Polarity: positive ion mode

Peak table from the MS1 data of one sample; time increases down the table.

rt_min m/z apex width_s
14.60 502.215 6.0e1 5
14.60 507.259 5.8e1 10
14.60 141.982 3.8e1 4
14.61 290.606 7.1e1 12
14.61 673.417 2.9e1 7
14.62 140.993 3.5e1 13
14.62 538.176 2.1e1 7
14.63 685.115 3.7e1 20
14.63 352.317 2.4e1 4
14.63 182.965 2.1e1 5
14.64 566.562 2.0e1 15
14.65 639.125 5.0e1 14
14.65 482.471 2.1e1 10
14.65 1023.464 4.3e1 10
14.65 734.442 4.1e1 9
14.65 388.131 2.7e1 3
14.65 829.511 2.4e1 5
14.65 620.596 2.4e1 8
14.65 528.332 2.2e1 4
14.66 668.340 6.1e1 4
14.66 724.363 5.6e1 3
14.66 691.438 5.0e1 3
14.66 721.360 5.0e1 4
14.66 588.239 4.4e1 3
14.66 1142.554 3.4e1 3
14.66 725.387 3.1e1 3
14.66 782.265 2.4e1 3
14.66 696.344 2.4e1 3
14.67 497.309 7.8e1 3
14.67 656.405 4.8e1 4
14.67 705.378 4.2e1 6
14.67 624.806 3.4e1 5
14.67 1173.709 2.9e1 4
14.67 640.117 2.4e1 4
14.67 636.630 2.3e1 11
14.68 599.405 8.5e1 6
14.68 547.398 6.9e1 5
14.68 624.310 6.1e1 6
14.68 600.409 6.0e1 3
14.68 615.401 6.0e1 10
14.68 625.320 5.8e1 7
14.68 754.498 4.6e1 5
14.68 290.608 4.1e1 8
14.68 641.106 3.9e1 4
14.68 811.368 3.4e1 10
14.68 634.399 2.8e1 5
14.68 503.214 2.5e1 4
14.69 625.313 6.6e1 10
14.69 269.172 4.6e1 4
14.69 967.548 3.9e1 7
14.69 269.074 3.6e1 5
14.69 186.982 2.9e1 14
14.69 1247.622 2.5e1 5
14.70 383.180 7.1e1 5
14.70 616.407 5.9e1 11
14.70 431.223 4.3e1 3
14.70 141.979 3.9e1 5
14.70 911.286 2.6e1 4
14.71 483.266 5.7e1 6
14.71 270.595 4.3e1 3
14.71 384.179 3.1e1 9
14.71 578.550 2.3e1 5
14.71 143.959 5.4e1 18
14.72 640.129 2.1e1 10
14.74 433.228 2.6e1 10
14.74 618.420 2.3e1 6
14.75 767.448 3.3e1 14
14.75 508.475 3.2e1 5
14.75 576.549 2.0e1 6
14.76 743.424 8.8e1 6
14.76 543.192 4.2e1 8
14.76 989.514 3.3e1 6
14.76 531.395 3.0e1 7
14.76 691.438 7.2e1 7
14.76 989.531 3.3e1 7
14.76 291.612 2.1e1 3
14.77 967.538 3.8e1 12
14.77 728.481 2.9e1 4
14.78 744.430 4.2e1 5
14.78 616.403 4.2e1 6
14.78 580.578 2.6e1 8
14.78 620.606 2.3e1 16
14.79 542.198 3.8e1 6
14.79 559.396 2.9e1 5
14.79 522.500 2.6e1 3
14.79 547.391 2.5e1 5
14.79 606.594 2.3e1 8
14.79 524.519 2.0e1 5
14.80 282.279 7.4e1 3
14.80 527.420 4.2e1 5
14.81 689.474 5.3e1 3
14.81 455.217 3.5e1 4
14.81 592.578 2.9e1 7
14.81 534.506 2.1e1 4
14.82 509.419 7.9e1 3
14.82 733.439 6.2e1 5
14.82 454.223 5.5e1 4
14.82 851.538 3.5e1 3
14.82 548.522 2.3e1 3
14.83 599.411 4.6e1 7
